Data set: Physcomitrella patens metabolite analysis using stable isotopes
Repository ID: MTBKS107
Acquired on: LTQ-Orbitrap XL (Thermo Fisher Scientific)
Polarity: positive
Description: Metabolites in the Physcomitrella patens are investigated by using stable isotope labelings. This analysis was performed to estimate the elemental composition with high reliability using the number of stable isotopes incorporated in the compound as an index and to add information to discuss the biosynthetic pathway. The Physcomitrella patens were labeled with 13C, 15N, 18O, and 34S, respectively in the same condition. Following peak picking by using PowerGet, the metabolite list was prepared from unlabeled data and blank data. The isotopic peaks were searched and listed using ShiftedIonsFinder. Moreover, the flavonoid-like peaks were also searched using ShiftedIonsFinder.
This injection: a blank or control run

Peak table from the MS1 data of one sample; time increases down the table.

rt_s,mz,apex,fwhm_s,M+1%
2438,272.148,3.0e3,29,-
2440,378.212,4.6e3,223,-
2440,275.201,4.4e3,13,-
2440,372.275,3.3e3,43,-
2443,406.244,6.3e3,442,-
2446,256.227,9.2e3,19,-
2446,263.666,6.6e3,27,-
2446,532.348,6.4e3,19,-
2446,390.311,3.4e3,19,-
2446,540.338,3.2e3,21,-
2448,111.117,2.7e4,16,-
2448,272.151,1.3e4,69,-
2448,428.349,3.8e3,32,-
2448,758.497,3.7e3,82,-
2448,127.506,3.5e3,40,-
2448,343.258,3.5e3,157,-
2448,264.163,3.3e3,35,-
2451,376.306,3.8e3,46,-
2451,845.618,3.5e3,59,-
2451,255.677,3.4e3,91,-
2451,547.262,3.2e3,93,-
2451,448.327,2.9e3,56,-
2454,864.542,4.0e3,48,-
2454,757.465,3.5e3,88,-
2454,524.343,3.5e3,140,-
2454,718.473,3.2e3,134,-
2454,329.232,3.2e3,83,-
2454,200.972,3.1e3,27,-
2456,474.306,5.4e3,108,-
2456,880.280,4.0e3,48,-
2456,550.359,3.8e3,93,-
2456,265.253,3.1e3,59,-
2459,450.270,6.9e3,225,-
2459,464.285,6.7e3,629,-
2459,436.254,6.5e3,112,-
2459,197.633,5.3e3,64,-
2459,464.358,4.0e3,165,-
2459,186.981,3.8e3,340,-
2459,564.338,3.7e3,203,-
2459,336.311,3.4e3,27,-
2459,188.618,3.0e3,350,-
2459,188.623,3.0e3,79,-
2459,482.405,3.0e3,45,-
2459,671.619,2.9e3,40,-
2462,292.664,6.3e3,29,-
2462,578.453,3.8e3,40,-
2462,267.232,3.5e3,21,-
2462,358.259,3.0e3,16,-
2464,314.342,2.4e4,13,-
2464,550.322,3.2e3,29,-
2464,693.449,3.1e3,40,-
2467,263.666,8.5e3,24,-
2467,642.210,3.6e3,100,-
2470,360.265,1.4e4,322,-
2470,374.363,1.1e4,11,-
2470,432.281,1.1e4,67,-
2470,578.353,4.7e3,235,-
2470,580.369,4.5e3,740,-
2470,765.418,3.2e3,59,-
2470,416.269,3.1e3,29,-
2472,575.504,7.5e3,306,-
2472,546.268,6.7e3,24,-
2472,369.384,6.4e3,16,-
2472,506.333,5.8e3,122,-
2472,431.384,4.7e3,80,-
2472,155.107,3.1e3,83,-
2472,460.327,3.1e3,99,-
2472,496.312,3.1e3,48,-
2475,450.306,5.7e3,360,-
2475,488.322,5.4e3,99,-
2475,417.369,5.3e3,77,-
2475,446.275,5.2e3,616,-
2475,412.254,4.9e3,267,-
2475,434.238,3.6e3,98,-
2475,536.343,3.6e3,213,-
2475,102.093,3.5e3,32,-
2475,271.227,3.0e3,13,-
2475,183.102,2.9e3,18,-
2475,478.338,2.9e3,56,-
2478,437.374,8.6e3,18,31
2478,343.248,5.9e3,181,-
2478,857.586,4.4e3,215,-
2478,290.196,3.3e3,43,-
2478,326.259,3.2e3,51,-
2478,611.168,3.0e3,85,-
2478,368.228,3.0e3,45,-
2481,285.224,1.1e4,246,-
2481,272.151,1.1e4,35,-
2481,409.342,9.8e3,13,-
2481,578.538,3.8e3,16,-
2481,618.385,3.3e3,19,-
2483,546.268,4.4e3,48,-
2483,309.206,3.5e3,69,-
2486,761.496,1.2e4,200,59
2486,446.311,3.8e3,449,-
2486,490.338,3.8e3,375,-
2486,382.242,3.2e3,101,-
2486,510.327,3.0e3,56,-
2488,386.327,5.0e3,83,-
2488,244.227,4.6e3,13,-
2488,430.316,3.4e3,51,-
2488,390.285,3.1e3,19,-
2491,244.191,2.2e4,72,18
2491,352.321,6.3e3,27,-
2491,263.666,6.2e3,11,-
2494,453.369,1.9e4,13,35
2494,228.196,1.4e4,101,-
2494,592.369,3.7e3,29,-
2494,604.369,3.6e3,266,-
2494,173.154,3.1e3,72,-
2494,540.338,3.1e3,16,-
2494,514.323,3.0e3,53,-
2496,172.153,3.7e3,56,-
2496,240.171,2.9e3,46,-
2499,243.153,7.0e3,35,-
2499,645.513,6.6e3,306,-
2499,688.491,3.1e3,43,-
2502,429.335,1.6e4,112,-
2502,671.465,5.5e3,43,-
2502,372.347,5.3e3,16,-
2502,738.498,5.1e3,152,-
2502,396.259,4.0e3,194,-
2502,416.264,3.5e3,155,-
2502,663.453,3.4e3,37,-
2502,269.175,3.2e3,21,-
2502,504.353,3.2e3,35,-
2502,265.253,3.2e3,56,-
2502,422.239,3.1e3,141,-
2502,475.297,2.9e3,45,-
2504,852.560,2.0e4,407,-
2504,723.460,1.2e4,149,-
2504,382.247,7.0e3,157,-
2504,701.475,5.0e3,300,65
2504,328.285,4.6e3,128,-
2504,703.213,4.0e3,59,-
2504,464.322,3.5e3,48,-
2504,427.378,3.1e3,29,-
2504,423.346,3.0e3,13,-
2507,272.151,9.1e3,37,-
2507,197.634,5.5e3,37,-
2507,390.285,4.2e3,40,-
2507,284.267,3.8e3,380,-
2507,200.972,3.3e3,37,-
2507,603.366,3.2e3,118,-
2507,412.309,3.1e3,21,-
2507,316.284,3.1e3,13,-
2510,699.459,3.3e3,29,-
2512,454.265,3.7e3,56,-
2512,550.322,3.3e3,45,-
2515,227.201,8.2e3,19,-
2515,538.322,3.1e3,96,-
2518,328.248,8.4e3,21,-
2518,735.481,8.4e3,192,-
2518,409.183,7.0e3,123,-
2518,387.302,7.0e3,83,-
2518,356.279,5.1e3,45,-
2518,386.363,4.8e3,11,-
2518,452.794,4.3e3,91,-
2518,405.306,3.7e3,43,-
2518,428.327,3.6e3,24,-
2518,464.358,3.1e3,56,-
2518,141.091,3.0e3,27,-
2520,394.298,9.9e3,432,-
2520,893.588,4.0e3,35,-
2520,271.209,3.2e3,21,-
2520,302.196,2.9e3,38,-
2526,243.153,7.1e3,32,-
2526,724.463,6.5e3,130,-
2526,397.217,5.4e3,80,-
2526,280.129,4.7e3,35,-
2526,725.476,3.0e3,16,-
2529,429.335,1.2e4,24,-
2529,752.507,4.1e3,173,-
2529,863.492,3.7e3,62,-
2529,366.212,3.0e3,88,-
2531,281.051,1.9e4,16,-
2531,332.120,1.7e4,16,-
2531,248.059,9.0e3,16,-
2531,299.062,5.4e3,19,-
2531,582.349,3.3e3,77,-
2531,282.051,3.2e3,19,-
2534,489.274,8.9e3,282,-
2534,323.240,7.2e3,508,-
2534,306.264,6.2e3,19,-
2534,540.338,3.6e3,48,-
2536,416.304,4.7e3,155,-
2536,197.635,4.2e3,48,-
2536,402.249,3.7e3,200,-
2536,476.322,3.6e3,186,-
2536,576.507,3.4e3,64,-
2539,566.354,4.6e3,319,-
2542,408.313,4.3e3,107,-
2545,342.254,2.9e4,397,-
2545,377.291,1.1e4,297,-
2545,250.180,6.4e3,11,-
2545,699.460,3.2e3,27,-
2547,399.358,1.1e4,13,-
2547,526.322,3.0e3,48,-
2550,737.496,1.1e4,213,-
2550,448.254,3.8e3,357,-
